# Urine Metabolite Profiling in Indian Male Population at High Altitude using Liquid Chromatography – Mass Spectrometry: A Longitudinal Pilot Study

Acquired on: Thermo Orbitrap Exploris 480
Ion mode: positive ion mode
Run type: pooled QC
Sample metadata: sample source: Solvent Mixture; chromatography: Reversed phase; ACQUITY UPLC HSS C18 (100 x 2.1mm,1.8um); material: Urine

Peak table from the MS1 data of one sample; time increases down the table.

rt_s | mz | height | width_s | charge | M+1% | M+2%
330 | 306.1376 | 3.5e6 | 8 | - | - | -
330 | 402.1402 | 3.0e6 | 6 | - | - | -
330 | 259.1180 | 2.6e6 | 14 | - | - | -
330 | 226.0900 | 2.5e6 | 6 | - | - | -
330 | 291.1742 | 2.4e6 | 4 | - | - | -
330 | 198.1492 | 2.3e6 | 4 | - | - | -
330 | 407.1910 | 2.1e6 | 6 | - | - | -
330 | 327.0876 | 2.1e6 | 4 | - | - | -
331 | 390.1403 | 2.0e7 | 5 | 1 | 17 | -
331 | 374.1453 | 1.6e7 | 5 | 1 | 18 | -
331 | 377.1462 | 9.5e6 | 9 | 1 | 17 | -
331 | 163.0756 | 7.1e6 | 6 | - | - | -
331 | 189.1277 | 7.0e6 | 7 | 1 | 18 | -
331 | 231.1132 | 6.2e6 | 5 | - | - | -
331 | 418.2081 | 5.7e6 | 5 | - | - | -
331 | 418.1717 | 5.4e6 | 4 | - | - | -
331 | 245.1864 | 5.2e6 | 4 | - | - | -
331 | 461.2139 | 3.9e6 | 5 | - | - | -
331 | 390.1952 | 3.6e6 | 5 | - | - | -
331 | 379.1008 | 3.3e6 | 4 | - | - | -
331 | 550.2327 | 2.9e6 | 4 | - | - | -
331 | 342.1917 | 2.8e6 | 9 | - | - | -
332 | 287.1607 | 1.3e7 | 5 | 1 | 12 | 7
332 | 121.0286 | 8.6e6 | 5 | - | - | -
332 | 169.1702 | 8.5e6 | 4 | - | - | -
332 | 316.2124 | 8.1e6 | 6 | 1 | 17 | -
332 | 161.0964 | 5.5e6 | 8 | - | - | -
332 | 250.1112 | 4.2e6 | 8 | - | - | -
332 | 324.1811 | 4.0e6 | 4 | - | - | -
332 | 362.2180 | 4.0e6 | 4 | - | - | -
332 | 196.0607 | 3.3e6 | 6 | - | - | -
332 | 262.1290 | 2.9e6 | 5 | - | - | -
332 | 202.1077 | 2.6e6 | 4 | - | - | -
332 | 232.1006 | 2.1e6 | 5 | - | - | -
332 | 225.1489 | 2.1e6 | 7 | - | - | -
333 | 326.1968 | 8.1e6 | 10 | 1 | 16 | -
333 | 290.1967 | 6.2e6 | 6 | - | - | -
333 | 622.2925 | 6.1e6 | 4 | - | - | -
333 | 378.1767 | 5.3e6 | 8 | 1 | 21 | -
333 | 383.1709 | 4.5e6 | 5 | - | - | -
333 | 423.1635 | 3.8e6 | 5 | - | - | -
333 | 316.1760 | 3.5e6 | 6 | - | - | -
333 | 341.1349 | 3.1e6 | 4 | - | - | -
333 | 362.2003 | 2.5e6 | 4 | - | - | -
333 | 161.1327 | 2.3e6 | 4 | - | - | -
333 | 326.1716 | 2.3e6 | 8 | - | - | -
333 | 307.1216 | 2.2e6 | 8 | - | - | -
333 | 183.0655 | 2.1e6 | 5 | - | - | -
333 | 514.2405 | 2.0e6 | 4 | - | - | -
333 | 446.2394 | 2.0e6 | 5 | - | - | -
334 | 388.1247 | 1.1e7 | 8 | 1 | 18 | -
334 | 339.1669 | 8.6e6 | 4 | - | - | -
334 | 149.0963 | 7.9e6 | 6 | 1 | 11 | -
334 | 368.1559 | 6.7e6 | 5 | - | - | -
334 | 294.1454 | 4.0e6 | 5 | - | - | -
334 | 195.0655 | 3.8e6 | 9 | - | - | -
334 | 277.1187 | 3.8e6 | 5 | - | - | -
334 | 249.1160 | 3.3e6 | 5 | - | - | -
334 | 335.1641 | 2.7e6 | 4 | - | - | -
334 | 687.3634 | 2.4e6 | 4 | - | - | -
334 | 244.0973 | 2.3e6 | 5 | - | - | -
334 | 335.1707 | 2.1e6 | 6 | - | - | -
334 | 332.1532 | 2.1e6 | 11 | - | - | -
335 | 347.1243 | 1.2e7 | 5 | 1 | 37 | -
335 | 344.1710 | 1.1e7 | 6 | 1 | 19 | -
335 | 328.1033 | 9.6e6 | 4 | 1 | 18 | -
335 | 194.0815 | 7.9e6 | 6 | - | - | -
335 | 119.0493 | 7.3e6 | 6 | - | - | -
335 | 235.1696 | 4.6e6 | 5 | - | - | -
335 | 458.5782 | 4.1e6 | 4 | - | - | -
335 | 217.1590 | 3.9e6 | 5 | - | - | -
335 | 431.1304 | 3.9e6 | 5 | - | - | -
335 | 251.0853 | 3.8e6 | 4 | - | - | -
335 | 260.0591 | 3.8e6 | 4 | - | - | -
335 | 325.1399 | 3.3e6 | 5 | - | - | -
335 | 234.0587 | 2.6e6 | 4 | - | - | -
335 | 554.2241 | 2.4e6 | 5 | - | - | -
335 | 371.0979 | 2.3e6 | 5 | - | - | -
335 | 360.1119 | 2.2e6 | 4 | - | - | -
336 | 416.2135 | 1.5e7 | 5 | 1 | 16 | -
336 | 116.0708 | 1.2e7 | 7 | - | - | -
336 | 374.2003 | 1.2e7 | 5 | 1 | 22 | -
336 | 346.2230 | 1.1e7 | 8 | 1 | 15 | -
336 | 241.1075 | 5.0e6 | 18 | - | - | -
336 | 200.1073 | 4.9e6 | 5 | - | - | -
336 | 247.1116 | 4.0e6 | 5 | - | - | -
336 | 360.2024 | 3.9e6 | 4 | - | - | -
336 | 394.1716 | 3.7e6 | 10 | - | - | -
336 | 195.1018 | 3.3e6 | 6 | - | - | -
336 | 320.1168 | 2.9e6 | 6 | - | - | -
336 | 276.1446 | 2.8e6 | 9 | - | - | -
336 | 356.1896 | 2.6e6 | 5 | - | - | -
336 | 333.1482 | 2.5e6 | 4 | - | - | -
336 | 421.1691 | 2.3e6 | 6 | - | - | -
337 | 462.2343 | 8.6e6 | 5 | 1 | 21 | -
337 | 420.1509 | 8.5e6 | 5 | - | - | -
337 | 248.1649 | 6.6e6 | 4 | - | - | -
337 | 427.1971 | 6.2e6 | 5 | - | - | -
337 | 145.0286 | 6.1e6 | 5 | - | - | -
337 | 233.1540 | 6.0e6 | 4 | - | - | -
337 | 390.1766 | 5.1e6 | 4 | - | - | -
337 | 147.0807 | 4.4e6 | 5 | - | - | -
337 | 222.1128 | 4.1e6 | 5 | - | - | -
337 | 119.0857 | 3.4e6 | 7 | - | - | -
337 | 195.1131 | 3.3e6 | 5 | - | - | -
337 | 215.1434 | 2.1e6 | 8 | - | - | -
337 | 286.1654 | 2.0e6 | 6 | - | - | -
338 | 404.1560 | 1.2e7 | 5 | 1 | 18 | -
338 | 239.1394 | 7.5e6 | 9 | - | - | -
338 | 420.1873 | 7.2e6 | 11 | 1 | 22 | -
338 | 358.1503 | 4.6e6 | 8 | - | - | -
338 | 186.0552 | 3.7e6 | 5 | - | - | -
338 | 565.2008 | 3.4e6 | 4 | 2 | 45 | -
338 | 730.2560 | 3.2e6 | 4 | - | - | -
338 | 403.1609 | 2.5e6 | 6 | - | - | -
338 | 417.1511 | 2.4e6 | 5 | - | - | -
338 | 401.1560 | 2.2e6 | 7 | 1 | 34 | -
339 | 304.2123 | 1.3e7 | 5 | 1 | 15 | -
339 | 416.1560 | 1.2e7 | 4 | 1 | 22 | -
339 | 459.1618 | 6.0e6 | 4 | - | - | -
339 | 362.2180 | 3.6e6 | 5 | - | - | -
339 | 312.1810 | 3.4e6 | 5 | - | - | -
339 | 118.0864 | 2.3e6 | 59 | - | - | -
340 | 432.2812 | 1.9e7 | 5 | 1 | 19 | -
340 | 390.1403 | 1.8e7 | 5 | 1 | 19 | -
340 | 245.1500 | 1.7e7 | 5 | 1 | 13 | -
340 | 317.1712 | 1.5e7 | 5 | 1 | 15 | -
340 | 160.1335 | 1.1e7 | 4 | - | - | -
340 | 328.2124 | 9.4e6 | 7 | - | - | -
340 | 403.1971 | 8.0e6 | 5 | 1 | 22 | -
340 | 322.1325 | 5.8e6 | 6 | - | - | -
340 | 346.1978 | 5.1e6 | 5 | - | - | -
340 | 114.1279 | 4.5e6 | 4 | - | - | -
340 | 197.0811 | 4.4e6 | 5 | - | - | -
340 | 433.1462 | 4.2e6 | 5 | - | - | -
340 | 169.1702 | 4.2e6 | 4 | - | - | -
340 | 297.1813 | 4.1e6 | 4 | - | - | -
340 | 179.0705 | 3.2e6 | 6 | - | - | -
340 | 352.1609 | 2.9e6 | 5 | - | - | -
340 | 334.1690 | 2.2e6 | 4 | - | - | -
341 | 350.0877 | 6.7e6 | 7 | 1 | 17 | -
341 | 280.1548 | 4.6e6 | 4 | - | - | -
341 | 329.1713 | 4.5e6 | 4 | 1 | 26 | -
341 | 341.2440 | 3.0e6 | 4 | - | - | -
341 | 217.1227 | 2.6e6 | 6 | - | - | -
341 | 461.1427 | 2.3e6 | 5 | - | - | -
342 | 301.0858 | 9.9e6 | 5 | 1 | 13 | -
342 | 251.1395 | 5.6e6 | 5 | - | - | -
342 | 128.1072 | 5.2e6 | 5 | - | - | -
342 | 174.1127 | 5.1e6 | 5 | - | - | -
342 | 267.1346 | 4.4e6 | 6 | - | - | -
342 | 300.1810 | 4.2e6 | 5 | - | - | -
342 | 306.0648 | 3.1e6 | 5 | - | - | -
342 | 323.1098 | 3.0e6 | 5 | - | - | -
342 | 156.1021 | 2.3e6 | 6 | - | - | -
342 | 474.1979 | 2.2e6 | 10 | - | - | -
343 | 341.1714 | 1.9e7 | 4 | 1 | 15 | -
343 | 220.0608 | 1.8e7 | 3 | - | - | -
343 | 361.1500 | 1.8e7 | 6 | 1 | 18 | -
343 | 379.1607 | 1.1e7 | 5 | 1 | 21 | -
343 | 343.1394 | 7.5e6 | 5 | 1 | 22 | -
343 | 387.1658 | 5.4e6 | 16 | 1 | 24 | -
343 | 203.1281 | 5.0e6 | 6 | - | - | -
343 | 327.1556 | 4.5e6 | 5 | - | - | -
343 | 401.1427 | 4.0e6 | 6 | - | - | -
343 | 237.1238 | 3.8e6 | 4 | - | - | -
343 | 297.1450 | 3.6e6 | 6 | - | - | -
343 | 316.1218 | 3.3e6 | 5 | - | - | -
343 | 319.1269 | 2.5e6 | 4 | - | - | -
343 | 175.1232 | 2.5e6 | 4 | - | - | -
344 | 318.1375 | 1.0e7 | 5 | 1 | 16 | -
344 | 168.1022 | 6.6e6 | 5 | - | - | -
344 | 130.0656 | 6.0e6 | 5 | - | - | -
344 | 186.1128 | 6.0e6 | 6 | - | - | -
344 | 579.2494 | 5.3e6 | 4 | 1 | 24 | -
344 | 326.1117 | 4.9e6 | 5 | - | - | -
344 | 287.1033 | 4.5e6 | 5 | - | - | -
344 | 259.1003 | 4.1e6 | 4 | - | - | -
344 | 327.2284 | 3.7e6 | 5 | 1 | 22 | -
344 | 417.1889 | 3.3e6 | 5 | - | - | -
344 | 305.1270 | 3.1e6 | 4 | - | - | -
344 | 286.1191 | 3.0e6 | 5 | - | - | -
344 | 162.0552 | 2.8e6 | 6 | - | - | -
344 | 320.1168 | 2.7e6 | 8 | - | - | -
344 | 158.0603 | 2.5e6 | 5 | - | - | -
344 | 290.1967 | 2.4e6 | 5 | - | - | -
344 | 471.2346 | 2.0e6 | 4 | - | - | -
345 | 446.2605 | 1.5e7 | 5 | - | - | -
345 | 225.1126 | 1.2e7 | 5 | 1 | 16 | -
345 | 261.1337 | 1.0e7 | 5 | - | - | -
345 | 209.1176 | 7.9e6 | 8 | 1 | 12 | -
345 | 283.1156 | 7.8e6 | 5 | - | - | -
345 | 407.2219 | 5.3e6 | 4 | 1 | 29 | -
345 | 306.1916 | 3.5e6 | 5 | - | - | -
345 | 267.1207 | 3.2e6 | 5 | - | - | -
346 | 330.1189 | 9.2e6 | 5 | - | - | -
346 | 433.2666 | 8.5e6 | 4 | - | - | -
346 | 308.1533 | 6.0e6 | 5 | - | - | -
346 | 342.1917 | 4.9e6 | 6 | - | - | -
346 | 465.2087 | 4.3e6 | 6 | 1 | 26 | -
346 | 405.1765 | 3.9e6 | 6 | - | - | -
346 | 531.2557 | 3.7e6 | 4 | - | - | -
346 | 154.0865 | 3.3e6 | 5 | - | - | -
346 | 478.2081 | 3.3e6 | 4 | - | - | -
346 | 290.1062 | 3.1e6 | 5 | - | - | -
346 | 372.2023 | 2.8e6 | 4 | - | - | -
346 | 263.0952 | 2.6e6 | 5 | - | - | -
346 | 209.1540 | 2.1e6 | 11 | - | - | -
346 | 427.1585 | 2.0e6 | 11 | - | - | -
346 | 344.2074 | 5.9e6 | 8 | 1 | 21 | -
346 | 369.0823 | 5.3e6 | 4 | - | - | -
346 | 232.1184 | 4.3e6 | 5 | - | - | -
346 | 324.1083 | 3.8e6 | 4 | - | - | -
346 | 223.0970 | 3.6e6 | 6 | - | - | -
346 | 231.1132 | 3.1e6 | 4 | - | - | -
346 | 126.0915 | 2.9e6 | 6 | - | - | -
346 | 401.1814 | 2.6e6 | 6 | - | - | -
346 | 276.1446 | 2.3e6 | 5 | - | - | -
346 | 281.1000 | 2.3e6 | 10 | - | - | -
347 | 318.2280 | 1.9e7 | 5 | 1 | 19 | -
347 | 436.1822 | 9.0e6 | 5 | 1 | 16 | -
347 | 194.1906 | 6.6e6 | 4 | - | - | -
347 | 340.1033 | 4.9e6 | 5 | - | - | -
347 | 560.1805 | 4.1e6 | 9 | 1 | 32 | -
347 | 386.1454 | 4.1e6 | 5 | - | - | -
347 | 434.1665 | 3.4e6 | 5 | - | - | -
347 | 369.1186 | 3.3e6 | 5 | - | - | -
347 | 261.1449 | 3.1e6 | 4 | - | - | -
347 | 376.1796 | 3.1e6 | 7 | 1 | 30 | -
347 | 479.1879 | 2.8e6 | 5 | 1 | 24 | -
347 | 418.1717 | 2.8e6 | 7 | - | - | -
347 | 160.0759 | 2.7e6 | 4 | - | - | -
347 | 390.1587 | 2.5e6 | 5 | 1 | 33 | -
347 | 187.0968 | 2.0e6 | 7 | - | - | -
348 | 418.1353 | 7.0e6 | 5 | - | - | -
348 | 303.1553 | 3.1e6 | 6 | - | - | -
348 | 288.1811 | 2.8e6 | 6 | - | - | -
348 | 461.1412 | 2.8e6 | 4 | - | - | -
348 | 388.1247 | 2.5e6 | 8 | - | - | -
348 | 392.1745 | 2.1e6 | 5 | - | - | -
349 | 292.1582 | 2.0e7 | 4 | 1 | 12 | -
349 | 130.0500 | 1.9e7 | 6 | - | - | -
349 | 228.1234 | 1.3e7 | 5 | 1 | 11 | -
349 | 129.0660 | 1.1e7 | 5 | - | - | -
349 | 267.1319 | 1.1e7 | 5 | - | - | -
349 | 433.1826 | 6.7e6 | 8 | 1 | 16 | -
349 | 227.1394 | 5.9e6 | 6 | - | - | -
349 | 147.0766 | 5.7e6 | 5 | - | - | -
349 | 574.1598 | 5.2e6 | 5 | 1 | 25 | -
349 | 284.1497 | 3.9e6 | 5 | - | - | -
349 | 255.1344 | 3.0e6 | 6 | - | - | -
349 | 264.0905 | 2.3e6 | 4 | - | - | -
349 | 200.1284 | 2.2e6 | 6 | - | - | -
349 | 403.1608 | 2.1e6 | 11 | - | - | -
349 | 250.1112 | 2.1e6 | 7 | - | - | -
350 | 460.2397 | 9.0e6 | 4 | - | - | -
350 | 404.1559 | 2.9e6 | 5 | - | - | -
350 | 366.2030 | 2.4e6 | 4 | - | - | -
350 | 389.2178 | 2.1e6 | 4 | - | - | -
351 | 388.1611 | 1.1e7 | 4 | - | - | -
351 | 304.1218 | 6.6e6 | 7 | - | - | -
351 | 464.2499 | 6.3e6 | 4 | - | - | -
351 | 248.1860 | 4.7e6 | 5 | - | - | -
351 | 431.1669 | 3.7e6 | 4 | - | - | -
351 | 390.1766 | 3.6e6 | 11 | 1 | 20 | -
351 | 192.0658 | 3.5e6 | 10 | - | - | -
351 | 314.1426 | 2.9e6 | 5 | - | - | -
351 | 146.0603 | 2.9e6 | 6 | - | - | -
351 | 380.1825 | 2.7e6 | 5 | - | - | -
351 | 230.1503 | 2.5e6 | 5 | - | - | -
352 | 197.1175 | 1.0e7 | 5 | - | - | -
352 | 346.2230 | 7.9e6 | 7 | - | - | -
352 | 466.2302 | 6.3e6 | 5 | 1 | 22 | -
352 | 380.1922 | 5.3e6 | 5 | - | - | -
352 | 403.1971 | 3.9e6 | 20 | - | - | -
352 | 179.1069 | 2.9e6 | 9 | - | - | -
352 | 334.1325 | 2.7e6 | 7 | - | - | -
352 | 332.1168 | 2.3e6 | 9 | - | - | -
352 | 373.1136 | 2.3e6 | 5 | - | - | -
352 | 372.2234 | 2.2e6 | 4 | - | - | -
352 | 367.2234 | 2.1e6 | 7 | - | - | -
353 | 149.0963 | 2.0e7 | 5 | 1 | 11 | -
353 | 185.1175 | 1.6e7 | 6 | 1 | 12 | -
353 | 281.1137 | 1.2e7 | 5 | 1 | 13 | -
353 | 407.2217 | 1.1e7 | 5 | 1 | 21 | -
353 | 184.0971 | 1.0e7 | 5 | - | - | -
353 | 313.1764 | 9.6e6 | 4 | - | - | -
353 | 374.2002 | 9.1e6 | 5 | - | - | -
353 | 436.2186 | 5.5e6 | 4 | - | - | -
353 | 550.2516 | 5.0e6 | 4 | - | - | -
353 | 194.0815 | 4.8e6 | 6 | - | - | -
353 | 121.1013 | 4.5e6 | 5 | - | - | -
353 | 164.0379 | 4.4e6 | 5 | - | - | -
353 | 226.1131 | 4.4e6 | 4 | - | - | -
353 | 269.1381 | 4.2e6 | 9 | - | - | -
353 | 262.1112 | 3.9e6 | 6 | - | - | -
353 | 443.1964 | 3.2e6 | 3 | - | - | -
353 | 304.1760 | 2.8e6 | 5 | - | - | -
353 | 479.2241 | 2.5e6 | 4 | - | - | -
353 | 264.1269 | 2.3e6 | 7 | - | - | -
353 | 352.1033 | 2.3e6 | 5 | - | - | -
353 | 327.1557 | 2.2e6 | 5 | - | - | -
353 | 301.1287 | 2.1e6 | 5 | - | - | -
353 | 412.2338 | 2.1e6 | 5 | - | - | -
353 | 168.0658 | 2.1e6 | 5 | - | - | -
354 | 203.1281 | 1.3e7 | 5 | 1 | 11 | -
354 | 258.1704 | 8.5e6 | 5 | - | - | -
354 | 207.1019 | 8.0e6 | 5 | - | - | -
354 | 109.0649 | 6.6e6 | 5 | - | - | -
354 | 107.0857 | 5.6e6 | 5 | - | - | -
354 | 430.2267 | 5.2e6 | 4 | - | - | -
354 | 189.0913 | 4.5e6 | 6 | - | - | -
354 | 350.0877 | 4.3e6 | 5 | - | - | -
354 | 439.2196 | 3.2e6 | 4 | - | - | -
354 | 451.1644 | 3.1e6 | 5 | - | - | -
354 | 448.2372 | 2.9e6 | 4 | - | - | -
354 | 262.1476 | 2.8e6 | 4 | - | - | -
354 | 244.1184 | 2.8e6 | 5 | - | - | -
354 | 211.1445 | 2.6e6 | 5 | - | - | -
354 | 131.0857 | 2.4e6 | 5 | - | - | -
354 | 232.1547 | 2.1e6 | 5 | - | - | -
354 | 306.1376 | 2.1e6 | 4 | - | - | -
355 | 225.1126 | 1.7e7 | 5 | 1 | 16 | -
355 | 278.1603 | 1.6e7 | 5 | - | - | -
355 | 322.1325 | 7.8e6 | 5 | - | - | -
355 | 306.1916 | 7.6e6 | 5 | - | - | -
355 | 296.1498 | 7.2e6 | 6 | 1 | 19 | 37
355 | 238.1078 | 4.6e6 | 6 | - | - | -
355 | 208.1335 | 2.2e6 | 5 | - | - | -
356 | 280.1218 | 1.2e7 | 5 | - | - | -
356 | 409.1866 | 8.4e6 | 5 | 1 | 23 | -
356 | 428.2109 | 7.9e6 | 5 | - | - | -
356 | 227.1282 | 7.8e6 | 9 | 1 | 11 | -
356 | 302.1504 | 7.1e6 | 6 | - | - | -
356 | 229.1438 | 6.4e6 | 6 | - | - | -
356 | 232.1183 | 6.1e6 | 5 | - | - | -
356 | 462.2343 | 6.0e6 | 5 | 1 | 22 | -
356 | 616.2258 | 5.7e6 | 5 | - | - | -
356 | 247.1544 | 5.4e6 | 6 | - | - | -
356 | 427.1972 | 4.8e6 | 10 | 1 | 26 | -
356 | 446.2216 | 4.4e6 | 5 | - | - | -
356 | 123.0806 | 3.8e6 | 6 | - | - | -
356 | 141.0912 | 3.1e6 | 6 | - | - | -
356 | 214.1078 | 2.9e6 | 5 | - | - | -
356 | 249.1160 | 2.3e6 | 5 | - | - | -
357 | 199.0968 | 1.6e7 | 6 | 1 | 10 | -
357 | 490.2868 | 1.6e7 | 4 | 1 | 24 | -
357 | 297.1450 | 1.6e7 | 4 | 1 | 17 | 5
357 | 239.0893 | 6.0e6 | 6 | - | - | -
357 | 251.1031 | 5.7e6 | 5 | - | - | -
357 | 429.2134 | 4.1e6 | 6 | - | - | -
357 | 217.1074 | 3.6e6 | 6 | - | - | -
357 | 248.0921 | 3.6e6 | 5 | - | - | -
357 | 330.1376 | 3.5e6 | 5 | - | - | -
357 | 155.0705 | 3.4e6 | 6 | - | - | -
357 | 447.2240 | 3.0e6 | 4 | - | - | -
357 | 148.0607 | 2.4e6 | 4 | - | - | -
357 | 288.0846 | 2.2e6 | 4 | - | - | -
358 | 318.2281 | 1.2e7 | 5 | 1 | 18 | -
358 | 265.1110 | 1.2e7 | 8 | - | - | -
358 | 334.0927 | 9.7e6 | 6 | - | - | -
358 | 323.1243 | 4.8e6 | 4 | - | - | -
358 | 320.1532 | 4.5e6 | 5 | - | - | -
358 | 374.2178 | 2.6e6 | 5 | - | - | -
358 | 180.1022 | 2.2e6 | 6 | - | - | -
358 | 236.0921 | 2.1e6 | 13 | - | - | -
359 | 172.0971 | 1.2e7 | 5 | - | - | -
359 | 440.1019 | 8.9e6 | 5 | - | - | -
359 | 431.0982 | 7.2e6 | 5 | - | - | -
359 | 314.1968 | 6.1e6 | 5 | - | - | -
359 | 155.1069 | 4.8e6 | 8 | - | - | -
359 | 315.1919 | 4.5e6 | 5 | - | - | -
359 | 208.0971 | 4.5e6 | 5 | - | - | -
359 | 401.1814 | 4.0e6 | 9 | - | - | -
359 | 314.1175 | 2.9e6 | 5 | - | - | -
359 | 130.0653 | 2.3e6 | 6 | - | - | -
359 | 360.1924 | 2.2e6 | 5 | - | - | -
359 | 363.2285 | 2.2e6 | 6 | - | - | -
360 | 374.2003 | 1.5e7 | 5 | 1 | 23 | -
360 | 235.1696 | 1.4e7 | 5 | 1 | 14 | -
360 | 217.1591 | 8.4e6 | 6 | 1 | 14 | -
360 | 431.1920 | 7.9e6 | 5 | 1 | 20 | -
360 | 346.2230 | 5.1e6 | 5 | - | - | -
360 | 354.1918 | 5.1e6 | 4 | - | - | -
360 | 279.1344 | 4.5e6 | 4 | - | - | -
360 | 388.1432 | 3.4e6 | 5 | - | - | -
360 | 223.0942 | 3.1e6 | 6 | - | - | -
360 | 289.1222 | 2.5e6 | 4 | - | - | -
361 | 247.1001 | 1.4e7 | 5 | 1 | 22 | 35
361 | 201.1125 | 1.2e7 | 7 | 1 | 10 | -
361 | 230.0735 | 1.1e7 | 4 | - | - | -
361 | 503.2133 | 9.7e6 | 5 | - | - | -
361 | 520.2398 | 9.0e6 | 5 | 1 | 23 | -
361 | 327.1808 | 5.7e6 | 5 | - | - | -
361 | 418.1717 | 3.5e6 | 6 | - | - | -
361 | 232.0705 | 3.2e6 | 4 | - | - | -
361 | 338.1967 | 2.7e6 | 5 | - | - | -
361 | 147.0443 | 2.5e6 | 6 | - | - | -
361 | 291.1596 | 2.4e6 | 6 | - | - | -
361 | 448.1821 | 2.1e6 | 5 | - | - | -
